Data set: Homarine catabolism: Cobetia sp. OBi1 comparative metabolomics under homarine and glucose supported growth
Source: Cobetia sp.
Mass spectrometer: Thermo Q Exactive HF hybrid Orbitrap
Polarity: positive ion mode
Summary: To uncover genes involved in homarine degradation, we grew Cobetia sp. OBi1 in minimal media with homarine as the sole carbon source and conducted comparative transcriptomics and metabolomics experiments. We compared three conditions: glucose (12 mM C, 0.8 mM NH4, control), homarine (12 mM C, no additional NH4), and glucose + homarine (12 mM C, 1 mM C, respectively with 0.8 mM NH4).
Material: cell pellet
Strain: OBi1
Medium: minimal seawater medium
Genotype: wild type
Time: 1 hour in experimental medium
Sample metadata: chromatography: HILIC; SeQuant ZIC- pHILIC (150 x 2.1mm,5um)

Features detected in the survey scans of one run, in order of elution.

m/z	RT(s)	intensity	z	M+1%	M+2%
197.115	506	9.7e4	1	11	-
113.033	506	5.8e4	-	-	-
276.128	506	4.9e4	-	-	-
242.123	506	2.6e4	-	-	-
216.107	506	2.6e4	-	-	-
190.013	506	2.4e4	-	-	-
255.120	506	2.2e4	-	-	-
273.131	506	1.9e4	-	-	-
269.136	506	1.3e4	-	-	-
187.037	506	1.2e4	-	-	-
79.125	506	1.1e4	-	-	-
243.207	506	1.0e4	-	-	-
97.051	506	8.0e3	-	-	-
155.557	506	7.8e3	-	-	-
171.138	507	8.8e3	-	-	-
127.140	508	3.7e4	-	-	-
140.986	508	9.7e3	-	-	-
102.128	509	7.3e4	-	-	-
153.054	509	6.0e4	-	-	-
112.076	509	4.1e4	-	-	-
157.042	509	4.1e4	-	-	-
228.143	509	3.5e4	-	-	-
243.154	509	1.8e4	-	-	-
161.096	509	1.5e4	-	-	-
218.063	509	1.5e4	-	-	-
148.097	509	1.3e4	-	-	-
256.264	509	1.1e4	-	-	-
225.146	509	1.0e4	-	-	-
142.098	509	8.3e3	-	-	-
170.065	509	7.6e3	-	-	-
153.090	510	4.1e4	-	-	-
153.041	510	3.7e4	-	-	-
178.039	510	2.6e4	-	-	-
284.133	510	1.9e4	-	-	-
761.011	510	1.6e4	-	-	-
155.087	510	1.3e4	-	-	-
140.056	510	1.1e4	-	-	-
186.185	510	1.1e4	-	-	-
139.075	510	9.5e3	-	-	-
121.051	510	9.1e3	-	-	-
132.121	510	8.8e3	-	-	-
151.087	510	8.4e3	-	-	-
113.035	510	7.8e3	-	-	-
138.969	510	7.4e3	-	-	-
189.135	511	7.8e3	-	-	-
68.050	511	7.6e3	-	-	-
73.065	511	7.5e3	-	-	-
203.053	512	1.3e4	-	-	-
226.129	512	1.2e4	-	-	-
188.128	512	9.2e3	-	-	-
517.119	512	9.1e3	-	-	-
96.922	512	8.4e3	-	-	-
400.888	512	8.1e3	-	-	-
149.117	512	8.0e3	-	-	-
186.060	512	8.0e3	-	-	-
338.342	513	8.8e4	1	34	-
220.118	513	5.9e4	-	-	-
139.050	513	5.9e4	-	-	-
257.153	513	3.0e4	-	-	-
186.076	513	2.9e4	-	-	-
188.054	513	2.9e4	-	-	-
223.977	513	2.6e4	-	-	-
757.017	513	2.2e4	-	-	-
759.014	513	1.9e4	-	-	-
198.124	513	1.8e4	-	-	-
167.070	513	1.6e4	-	-	-
244.118	513	1.5e4	-	-	-
132.077	513	1.2e4	-	-	-
336.326	513	9.8e3	-	-	-
98.985	514	1.8e4	-	-	-
220.133	514	1.6e4	-	-	-
226.108	514	1.3e4	-	-	-
234.185	514	1.2e4	-	-	-
126.055	514	1.0e4	-	-	-
755.020	515	1.8e4	-	-	-
193.095	515	8.3e3	-	-	-
150.027	516	1.4e4	-	-	-
82.946	516	1.2e4	-	-	-
140.011	516	1.2e4	-	-	-
92.071	516	1.1e4	-	-	-
137.046	516	1.1e4	-	-	-
147.081	516	7.4e3	-	-	-
140.056	517	1.2e4	-	-	-
229.199	517	8.9e3	-	-	-
80.948	518	3.5e4	-	-	-
164.057	518	1.9e4	-	-	-
280.151	518	1.6e4	-	-	-
103.051	518	1.4e4	-	-	-
341.174	518	1.2e4	-	-	-
425.125	518	8.7e3	-	-	-
205.090	518	8.3e3	-	-	-
158.154	519	3.0e4	-	-	-
380.067	519	2.1e4	-	-	-
235.093	519	1.2e4	-	-	-
154.123	519	7.6e3	-	-	-
213.094	520	1.2e4	-	-	-
120.066	520	1.0e4	-	-	-
160.097	520	9.1e3	-	-	-
88.096	522	8.9e3	-	-	-
121.051	522	7.8e3	-	-	-
